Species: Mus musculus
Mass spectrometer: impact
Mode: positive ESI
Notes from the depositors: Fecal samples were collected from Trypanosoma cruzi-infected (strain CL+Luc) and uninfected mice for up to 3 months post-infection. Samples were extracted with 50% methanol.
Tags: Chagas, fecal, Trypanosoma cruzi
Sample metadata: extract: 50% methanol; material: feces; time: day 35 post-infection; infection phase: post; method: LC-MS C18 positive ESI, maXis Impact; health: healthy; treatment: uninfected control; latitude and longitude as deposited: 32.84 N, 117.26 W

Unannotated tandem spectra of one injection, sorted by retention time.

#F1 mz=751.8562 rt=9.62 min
737.4997 621
621.4198 423
563.3737 443
505.3356 439
447.2969 487
233.1783 420
175.1359 832
117.0951 999
115.0803 466
108.0897 584

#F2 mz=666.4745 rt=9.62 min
664.4341 376
663.7672 742
663.4400 999
662.9648 342
644.0973 490
621.4124 362
505.3280 475
447.2904 504
175.1372 411
117.0941 464

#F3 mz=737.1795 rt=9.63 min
735.4953 754
735.4484 583
683.1141 731
682.7815 812
447.2919 560
389.2478 577
133.0894 798
117.0942 999
99.0845 778
87.0491 639

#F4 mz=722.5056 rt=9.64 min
719.7953 595
719.7280 631
719.4597 999
668.7756 481
175.1364 529
157.1265 543
133.0902 487
117.0952 871
115.0796 598
87.0488 573

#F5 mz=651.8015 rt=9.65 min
650.1717 543
649.9258 440
649.4297 817
649.0934 564
648.9409 681
648.7541 675
648.6884 999
648.4379 537
447.2950 434
117.0941 434

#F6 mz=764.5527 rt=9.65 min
762.1655 152
761.8320 379
761.5006 856
761.1656 999
760.8317 460
708.1403 134
707.8023 211
707.4710 182
175.1369 149
117.0940 141

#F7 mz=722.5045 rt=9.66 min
719.4620 567
668.7807 569
668.4434 750
668.1210 629
175.1357 709
157.1262 680
133.0904 656
117.0942 999
115.0784 741
87.0487 634

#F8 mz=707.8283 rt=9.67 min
705.7625 391
705.1243 663
704.7840 818
653.4294 394
175.1379 520
157.1263 524
133.0902 632
117.0944 999
99.0845 500
87.0473 481

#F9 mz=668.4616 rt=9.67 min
644.7731 512
644.4321 663
644.0953 517
563.3730 520
505.3318 801
447.2908 692
389.2512 822
233.1774 347
175.1374 543
117.0953 999

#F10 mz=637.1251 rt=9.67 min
635.4199 646
634.7567 984
634.4182 850
634.0797 975
505.3357 427
490.3155 567
447.2973 635
432.2704 591
389.2550 770
117.0958 999

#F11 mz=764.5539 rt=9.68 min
762.1698 183
761.8338 403
761.5003 811
761.1624 999
760.8336 632
708.4717 202
708.1406 403
707.8046 579
707.4721 580
175.1371 251

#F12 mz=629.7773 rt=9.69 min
628.1578 941
627.9073 999
626.9241 384
626.6738 551
626.4211 430
505.3324 374
447.2948 404
389.2492 363
175.1345 303
117.0949 450

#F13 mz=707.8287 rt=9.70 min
705.1135 551
653.7594 284
653.4311 271
447.2932 370
175.1367 579
133.0902 458
117.0958 999
115.0800 333
89.0649 391
87.0492 387

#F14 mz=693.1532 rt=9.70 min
691.4770 999
690.4536 716
690.1118 946
447.2909 428
175.1368 492
157.1260 445
133.0892 538
117.0947 824
99.0852 445
87.0488 433

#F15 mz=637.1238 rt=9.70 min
635.4130 999
634.9028 572
634.7518 772
634.4150 689
634.0878 615
505.3340 577
447.2950 989
389.2501 768
175.1352 524
117.0946 709

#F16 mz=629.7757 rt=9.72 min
628.1585 999
627.9112 683
627.1702 342
626.9282 500
626.6746 859
626.4271 553
447.2937 541
389.2506 590
175.1368 522
117.0942 461

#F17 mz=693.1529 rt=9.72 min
691.4783 843
691.4232 689
690.4451 652
447.2906 662
175.1363 715
157.1267 714
133.0894 753
117.0956 999
115.0795 630
99.0858 559

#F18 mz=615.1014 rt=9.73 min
613.3955 538
613.1448 591
563.3800 624
447.2921 530
389.2556 678
233.1778 449
175.1361 715
117.0945 999
115.0799 409
87.0486 447

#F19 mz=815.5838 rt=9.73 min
813.9006 406
813.5635 691
813.2304 999
812.8958 704
764.5298 349
764.1923 337
505.3357 310
447.2968 322
175.1368 407
117.0943 352

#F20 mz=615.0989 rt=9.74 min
613.3986 624
613.1511 999
563.3826 628
505.3320 736
447.2972 869
389.2543 881
175.1376 791
117.0956 842
108.0906 585
87.0483 595

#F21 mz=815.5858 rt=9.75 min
813.8996 500
813.5612 963
813.2286 999
812.8917 858
764.5269 279
764.1918 276
505.3377 339
447.2965 304
175.1368 438
117.0948 297

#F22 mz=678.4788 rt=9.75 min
676.4409 240
676.1907 414
675.9427 669
675.6918 999
675.4387 872
674.9576 133
175.1368 242
157.1264 140
117.0949 147
87.0479 143

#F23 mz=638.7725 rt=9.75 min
637.1906 999
636.9395 806
635.4150 592
615.0814 573
505.3358 372
490.3188 381
447.3020 448
175.1374 527
133.0894 529
117.0954 495

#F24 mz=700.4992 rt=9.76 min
698.1255 756
697.7909 562
697.4561 999
697.1164 517
696.9788 413
678.4553 606
678.1193 721
505.3350 508
133.0906 430
117.0942 608

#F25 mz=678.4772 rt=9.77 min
676.4431 311
676.1934 478
675.9376 724
675.6883 820
675.4424 999
447.2946 280
389.2553 260
175.1374 360
157.1260 305
117.0947 438

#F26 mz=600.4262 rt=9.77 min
563.3805 767
447.2941 999
405.2559 600
389.2454 657
380.2472 561
233.1789 564
175.1371 867
117.0969 922
108.0910 983
87.0495 703

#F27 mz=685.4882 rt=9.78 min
683.7820 713
683.4521 798
683.1145 983
682.7749 904
682.4376 551
663.7785 628
476.2986 547
447.2874 768
389.2504 999
117.0953 976

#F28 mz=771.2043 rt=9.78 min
547.3654 582
496.3375 738
489.3221 604
467.3083 562
447.2905 595
431.2785 582
175.1385 587
157.1245 589
117.0956 999
115.0796 560

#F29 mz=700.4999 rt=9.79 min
698.4670 427
698.1231 408
697.7923 464
697.4515 755
697.1188 484
678.7910 521
678.4548 999
678.1212 689
393.2127 307
117.0945 328

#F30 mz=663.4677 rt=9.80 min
661.4481 390
660.4218 379
505.3371 406
447.2888 459
233.1779 369
175.1374 660
157.1257 527
117.0953 999
99.0835 617
87.0486 461

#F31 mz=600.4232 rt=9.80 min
596.9223 711
505.3349 485
447.2949 999
389.2542 770
313.2043 423
233.1786 483
117.0948 748
115.0809 649
108.0891 434
99.0830 530

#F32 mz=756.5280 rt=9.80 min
554.3731 558
525.3510 620
496.3337 899
467.8140 611
467.3126 893
447.2955 571
438.2917 999
409.2694 704
389.2534 582
117.0953 872

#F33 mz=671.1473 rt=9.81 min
669.4563 541
669.1099 578
668.7722 760
668.4363 571
668.1040 999
667.7465 489
505.3362 485
447.2944 566
389.2527 570
117.0948 746

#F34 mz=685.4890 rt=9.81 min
683.4484 652
683.1132 518
682.7775 529
682.4313 599
663.7762 935
663.4468 999
447.2905 883
389.2516 529
175.1365 551
117.0959 530

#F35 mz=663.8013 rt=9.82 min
661.4476 404
660.9282 451
660.6815 418
660.4210 392
505.3340 411
447.2959 602
233.1782 355
175.1364 426
117.0949 999
87.0489 430

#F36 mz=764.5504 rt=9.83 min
742.1599 915
741.8300 999
741.4958 758
707.8053 706
554.3731 622
467.3110 696
438.2932 963
409.2728 607
157.1276 611
117.0943 683

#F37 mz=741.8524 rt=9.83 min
740.1163 475
739.1381 578
688.1182 451
687.7819 589
175.1370 618
157.1252 576
133.0897 541
117.0947 999
115.0785 410
99.0850 377

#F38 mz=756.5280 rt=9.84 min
525.3550 616
496.3317 693
467.8134 527
467.3111 999
438.2898 680
409.2692 662
389.2528 642
380.2479 590
175.1365 553
117.0945 632

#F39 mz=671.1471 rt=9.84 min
669.4679 999
668.7742 587
668.0961 641
649.1022 610
505.3387 534
447.2948 732
389.2499 437
175.1361 401
133.0907 412
117.0946 645

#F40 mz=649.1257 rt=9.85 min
647.4421 419
621.4197 360
505.3361 547
447.2915 710
389.2520 667
175.1360 466
117.0943 999
108.0893 516
99.0855 387
87.0484 391

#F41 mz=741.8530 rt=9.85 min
687.7857 496
563.3687 248
233.1796 335
175.1373 531
157.1285 298
133.0885 307
117.0943 999
115.0791 290
99.0836 317
87.0488 273

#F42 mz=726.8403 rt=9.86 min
724.4933 465
724.4592 532
723.4814 966
723.2217 475
723.1504 666
177.1167 438
175.1366 487
157.1255 642
117.0951 999
99.0855 695

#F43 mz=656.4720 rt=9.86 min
654.4354 558
654.1003 572
653.9286 901
653.6782 866
653.4277 999
447.2943 487
403.2510 503
389.2498 497
175.1370 561
117.0946 694

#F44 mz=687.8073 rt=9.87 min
685.9713 204
685.7098 457
685.4641 968
685.2127 999
684.9645 922
684.7156 211
684.4640 161
664.1202 146
663.7788 329
663.4460 244

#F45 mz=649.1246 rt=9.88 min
647.4513 909
621.4240 597
563.3771 569
505.3328 677
447.2932 928
389.2560 722
233.1762 510
175.1363 821
117.0950 999
115.0804 551

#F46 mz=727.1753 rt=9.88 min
725.4453 770
724.4819 526
723.4918 528
673.1151 582
672.7792 656
505.3285 539
389.2491 550
175.1374 836
157.1255 900
117.0948 999

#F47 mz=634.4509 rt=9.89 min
632.4165 279
632.1635 565
631.9145 839
631.6638 999
631.4125 925
563.3781 161
447.2940 209
389.2538 203
117.0952 259
115.0782 162

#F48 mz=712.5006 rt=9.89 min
710.9829 638
710.7299 824
710.4802 735
709.7879 562
709.4587 908
233.1794 521
175.1371 538
157.1255 666
117.0951 999
115.0797 479

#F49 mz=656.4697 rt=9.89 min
654.4335 695
653.9277 699
653.6737 614
653.4346 999
634.7638 658
634.4286 945
634.0967 889
505.3365 666
447.2884 547
117.0947 575

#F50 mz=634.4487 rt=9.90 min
632.1630 481
631.9152 828
631.6649 999
631.4141 824
621.4228 252
447.2950 335
389.2511 343
175.1357 322
117.0953 303
99.0844 250

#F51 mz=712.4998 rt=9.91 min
710.7325 984
709.4685 757
658.4363 742
658.0988 767
157.1272 628
117.0942 999
115.0811 613
108.0905 619
99.0851 709
87.0494 636

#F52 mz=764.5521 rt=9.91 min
742.1676 636
741.8257 603
741.4919 818
712.8145 689
712.4775 999
712.1439 898
496.3325 573
467.3116 505
438.2902 849
409.2719 510

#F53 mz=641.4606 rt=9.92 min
639.0894 758
638.6624 826
638.4252 977
637.9291 999
526.3406 707
468.3003 729
447.2929 951
439.2803 861
389.2545 902
175.1360 918

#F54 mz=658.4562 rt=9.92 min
634.7645 398
634.4294 999
634.0933 805
563.3740 478
505.3380 499
447.2935 572
389.2535 441
175.1363 488
133.0910 400
117.0938 572

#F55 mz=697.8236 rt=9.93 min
696.2211 999
695.9722 944
695.7250 313
695.4705 309
447.2993 170
389.2541 184
175.1366 178
157.1275 163
117.0957 348
108.0904 236

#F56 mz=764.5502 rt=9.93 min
761.5093 842
761.1732 999
760.8364 593
741.8259 557
712.8125 669
712.4783 906
712.1415 759
467.3141 500
438.2888 532
117.0946 492

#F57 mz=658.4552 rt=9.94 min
656.9297 999
634.7670 410
634.4359 549
634.0936 668
447.2904 255
389.2545 322
133.0898 295
117.0961 503
115.0793 200
81.0366 199

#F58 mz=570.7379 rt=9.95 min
567.8699 373
563.3782 392
467.3074 414
389.2592 684
312.3198 457
311.3188 403
300.2909 867
284.2843 468
283.2823 516
282.2832 999

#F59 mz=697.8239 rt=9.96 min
696.2196 999
695.9704 993
695.7325 251
695.4677 402
447.2946 283
175.1366 477
157.1255 295
133.0907 365
117.0950 401
99.0844 236

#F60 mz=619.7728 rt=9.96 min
617.4185 562
616.8978 663
563.3774 541
558.0142 509
540.0055 999
505.3388 707
447.2963 961
389.2506 800
175.1372 655
117.0955 611

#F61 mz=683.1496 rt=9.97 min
680.4470 456
679.9457 667
679.6935 999
679.4523 967
668.4401 428
663.4460 403
117.0953 424
115.0793 374
108.0902 447
99.0840 379

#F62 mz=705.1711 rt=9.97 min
703.1312 625
702.7908 627
702.4630 618
683.4617 698
683.1265 999
682.7887 915
505.3324 772
447.2896 836
389.2490 611
117.0958 869

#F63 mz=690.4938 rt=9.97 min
688.4518 530
688.1207 705
687.7878 734
687.4529 999
483.3069 359
447.2936 410
389.2509 464
177.1171 369
175.1371 409
117.0952 694

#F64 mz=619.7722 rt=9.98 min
558.0186 334
541.0102 268
540.0048 999
505.3386 353
477.9914 286
447.2939 584
389.2562 396
175.1356 302
117.0956 439
99.0846 268

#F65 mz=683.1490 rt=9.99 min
680.4446 501
679.6968 481
679.4532 999
505.3353 514
447.2972 599
175.1366 598
157.1264 635
117.0951 741
99.0850 476
87.0489 600

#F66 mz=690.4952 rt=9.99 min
688.4567 717
688.1206 742
687.7884 761
668.4503 719
447.2980 748
421.2388 514
396.2443 510
389.2533 521
175.1378 724
117.0949 999

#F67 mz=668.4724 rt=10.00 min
665.7661 601
665.4318 865
447.2931 744
389.2529 521
175.1385 898
157.1243 612
133.0905 528
117.0962 999
115.0787 968
87.0503 783

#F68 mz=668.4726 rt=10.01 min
665.4333 618
505.3352 803
447.2931 676
389.2534 556
175.1371 750
157.1241 668
117.0954 999
115.0802 520
108.0906 576
87.0487 605

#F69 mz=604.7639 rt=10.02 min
505.3375 450
477.3025 418
447.2957 571
389.2499 726
233.1805 433
175.1357 378
117.0944 999
108.0891 378
99.0844 492
87.0484 568

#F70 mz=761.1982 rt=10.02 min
525.3528 665
496.8344 602
496.3326 891
467.8102 692
467.3076 888
447.2922 572
438.2886 999
409.2674 950
380.2484 920
117.0945 614

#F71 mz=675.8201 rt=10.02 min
674.2071 999
673.9553 603
673.7092 110
673.4485 158
672.7806 125
490.3147 133
461.2947 97
447.2939 135
175.1378 99
117.0943 124

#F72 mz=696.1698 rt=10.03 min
693.7953 107
693.4614 287
693.1245 707
692.7933 999
692.4581 521
621.4207 91
563.3777 131
447.2938 135
389.2543 89
175.1358 106

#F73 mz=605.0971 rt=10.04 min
603.4146 999
505.3386 444
447.2924 247
431.2837 305
389.2553 462
375.2391 302
186.1279 257
175.1365 483
117.0945 451
108.0911 278

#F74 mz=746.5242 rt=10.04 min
744.0035 587
743.7546 742
743.5047 999
743.2517 383
692.7897 367
233.1788 376
175.1364 536
157.1268 400
117.0956 923
108.0895 423

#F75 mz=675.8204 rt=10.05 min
674.2066 999
673.9559 661
673.7130 177
673.4504 215
505.3349 128
447.2942 190
432.2709 143
389.2541 168
380.2479 122
117.0947 147

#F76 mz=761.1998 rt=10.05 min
525.3535 583
505.3351 640
496.8346 547
496.3340 738
467.8160 507
467.3109 999
447.2932 726
438.2905 919
409.2707 624
117.0964 504

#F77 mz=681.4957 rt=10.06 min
679.4501 280
679.1223 129
678.9384 110
678.7896 288
678.4538 827
678.1191 999
677.7829 627
505.3358 149
389.2526 134
175.1348 112

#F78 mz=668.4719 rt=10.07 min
623.3983 573
621.4164 746
563.3784 581
505.3364 856
447.2935 958
389.2524 831
175.1368 672
133.0890 621
117.0950 999
99.0853 592

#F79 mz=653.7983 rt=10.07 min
652.1913 999
651.9420 653
505.3337 286
447.2951 370
389.2513 312
175.1369 370
157.1265 370
117.0951 482
108.0896 248
99.0854 273

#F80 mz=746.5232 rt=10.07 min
744.2516 544
743.9998 918
743.7542 999
743.4995 936
563.3774 607
233.1761 553
175.1351 687
157.1259 780
117.0953 873
115.0807 535

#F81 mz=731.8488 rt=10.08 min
683.1209 526
677.4447 512
468.2979 518
453.2980 481
403.2486 463
157.1263 892
151.0890 471
133.0908 518
117.0944 623
99.0845 999

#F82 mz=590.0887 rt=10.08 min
588.5574 625
587.5540 999
563.3790 300
447.2920 345
389.2542 270
313.2021 298
175.1368 228
157.1264 255
117.0951 268
99.0861 249

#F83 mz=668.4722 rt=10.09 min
621.4214 487
563.3711 567
505.3358 621
468.2977 635
447.2923 999
439.2799 494
410.2603 509
389.2499 880
175.1369 696
117.0946 871

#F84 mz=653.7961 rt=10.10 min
652.1896 999
651.9417 803
621.4144 349
563.3799 359
505.3350 370
447.2926 532
389.2548 378
175.1363 425
117.0938 441
108.0904 251

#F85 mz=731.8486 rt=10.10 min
677.4492 877
468.7981 625
447.2911 749
417.2665 716
389.2481 763
175.1355 644
157.1259 963
133.0879 936
117.0937 971
115.0791 999

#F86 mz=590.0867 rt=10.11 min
588.5496 369
588.4002 290
587.8820 349
587.6326 266
587.5525 999
587.3878 379
563.3796 275
447.2935 437
438.2908 254
87.0495 226

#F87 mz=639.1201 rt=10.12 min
637.4307 999
637.1886 671
636.9391 897
635.6689 946
447.2909 522
389.2487 645
175.1360 656
117.0956 764
108.0902 676
87.0498 500

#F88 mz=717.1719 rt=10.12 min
715.4637 522
668.4490 496
446.2884 544
389.2570 544
233.1823 496
175.1368 582
157.1273 597
133.0918 485
117.0940 999
115.0783 496

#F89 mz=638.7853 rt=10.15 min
637.1848 706
636.9304 565
635.6686 784
635.4155 999
635.1647 460
563.3788 407
505.3376 406
447.2950 524
389.2552 492
117.0938 513

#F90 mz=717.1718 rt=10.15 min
715.4683 620
563.3760 549
512.3263 581
396.2414 502
389.2540 510
175.1372 822
157.1264 544
133.0909 582
117.0949 999
115.0804 719

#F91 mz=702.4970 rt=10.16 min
700.7072 374
700.4641 519
700.2256 388
699.9764 999
699.7221 733
699.4741 906
698.9877 373
389.2498 320
175.1369 422
87.0496 344

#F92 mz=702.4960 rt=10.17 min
700.9589 321
700.4612 522
700.2231 537
699.9750 999
699.7249 645
699.4827 645
447.2912 300
389.2531 299
175.1373 317
117.0946 518

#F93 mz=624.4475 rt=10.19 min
622.4233 36
622.0301 999
621.4205 69
540.0081 116
505.3337 36
477.9927 48
447.2929 48
175.1371 37
117.0949 60
108.0901 40

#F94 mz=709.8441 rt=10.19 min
707.4656 999
687.8035 900
687.4683 755
653.7766 676
653.4374 756
483.3092 582
454.2859 747
425.2653 608
396.2458 600
117.0944 908

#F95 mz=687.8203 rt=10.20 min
685.7166 359
685.4645 828
685.2131 999
684.9633 919
684.7183 526
684.4631 317
671.4455 229
389.2528 230
175.1373 371
117.0955 255

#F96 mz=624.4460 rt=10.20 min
622.4157 38
622.0304 999
621.4198 104
558.0234 36
540.0077 100
389.2543 45
233.1776 35
175.1374 55
117.0954 55
87.0485 35

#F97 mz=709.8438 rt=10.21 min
707.8018 432
707.4637 556
688.1331 906
687.8033 999
687.4649 805
454.2841 424
447.2943 536
425.2656 513
175.1364 479
117.0952 727

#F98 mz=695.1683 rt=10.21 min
693.4511 999
692.4639 543
639.1021 512
519.3364 580
490.3122 512
461.2934 669
447.2933 576
389.2559 564
175.1364 696
117.0952 640

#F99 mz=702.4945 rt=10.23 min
700.2244 434
699.9725 860
699.7227 999
699.4735 815
621.4183 347
563.3789 333
447.2959 394
389.2530 382
175.1371 335
117.0958 368

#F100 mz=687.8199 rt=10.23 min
685.7115 561
685.4668 819
685.2108 999
684.9600 980
684.7137 678
684.4614 380
505.3361 448
447.2935 539
389.2522 381
117.0944 529

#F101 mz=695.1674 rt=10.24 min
693.4564 880
672.7838 999
519.3348 729
490.3121 719
467.3099 664
461.2940 858
447.2946 969
409.2667 778
389.2534 715
117.0952 664

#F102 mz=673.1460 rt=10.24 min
671.4395 999
621.4137 111
563.3735 120
505.3320 165
447.2920 202
405.2545 125
175.1366 210
157.1261 120
117.0952 184
108.0902 112

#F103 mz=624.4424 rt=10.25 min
622.0289 999
621.4223 91
563.3766 48
540.0032 144
505.3369 47
477.9901 46
447.2927 50
433.2778 46
389.2532 68
117.0958 67

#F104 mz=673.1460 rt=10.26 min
671.4392 999
563.3754 237
505.3356 254
447.2899 223
389.2498 210
380.2480 182
175.1352 373
157.1266 180
117.0950 208
99.0852 191

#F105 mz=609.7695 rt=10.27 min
563.3770 999
505.3326 472
447.2934 732
438.2905 433
389.2505 631
175.1359 573
157.1225 441
117.0938 913
108.0891 434
87.0490 572

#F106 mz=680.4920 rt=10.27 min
678.4470 961
677.4525 645
505.3348 735
497.3234 642
468.3027 798
447.2924 999
439.2830 849
410.2581 843
389.2531 938
117.0942 740

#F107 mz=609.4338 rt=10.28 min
563.3808 558
505.3381 907
467.3154 500
447.2954 999
409.2689 422
389.2529 803
380.2489 417
175.1348 518
117.0945 500
108.0908 645

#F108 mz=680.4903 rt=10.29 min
678.4485 754
677.4494 846
497.3193 762
468.3040 892
447.2931 933
439.2790 907
438.2908 761
410.2612 999
389.2533 912
117.0955 827

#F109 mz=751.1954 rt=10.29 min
749.5260 999
697.1300 422
621.4263 418
454.2830 458
233.1790 398
175.1357 693
157.1270 486
133.0903 435
117.0956 678
99.0856 532

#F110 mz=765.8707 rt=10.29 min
764.1937 999
751.1672 44
750.8403 63
737.5014 44
621.4193 47
563.3719 38
447.2859 39
389.2536 44
117.0957 55
115.0787 38

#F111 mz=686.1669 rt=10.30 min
684.4648 117
683.7980 138
683.4669 304
683.1240 674
682.7895 999
682.4537 590
621.4155 139
505.3335 160
447.2974 174
117.0963 125

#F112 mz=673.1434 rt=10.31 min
671.4457 999
621.4179 672
563.3768 672
505.3316 882
504.3245 672
447.2954 988
446.2864 596
389.2542 788
175.1362 694
117.0940 729

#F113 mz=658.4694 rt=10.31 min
656.9287 459
656.4265 580
505.3332 496
453.2984 454
447.2926 810
424.2748 512
389.2544 542
175.1373 496
137.1108 507
117.0950 999

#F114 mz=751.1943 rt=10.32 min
749.5312 657
736.5057 972
708.4656 623
621.4159 784
563.3656 862
505.3369 778
447.2865 758
175.1361 871
117.0954 999
99.0837 693

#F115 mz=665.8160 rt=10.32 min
663.9489 227
663.7025 446
663.4527 859
663.1992 999
662.9495 599
505.3329 184
447.2933 215
417.2688 197
380.2499 184
117.0959 182

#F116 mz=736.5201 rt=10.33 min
733.4940 548
733.2393 381
732.9984 999
732.7423 398
697.4567 348
687.8046 512
687.4681 621
117.0957 548
99.0844 512
87.0493 355

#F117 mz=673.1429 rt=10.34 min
671.4466 831
621.4200 737
563.3789 697
505.3373 929
475.3089 585
447.2943 999
446.2883 720
417.2633 677
389.2488 673
117.0947 901

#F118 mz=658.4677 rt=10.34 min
656.6807 532
656.4277 816
621.4206 498
505.3382 699
447.2949 999
438.2864 620
395.2528 519
389.2516 966
175.1357 614
117.0953 650
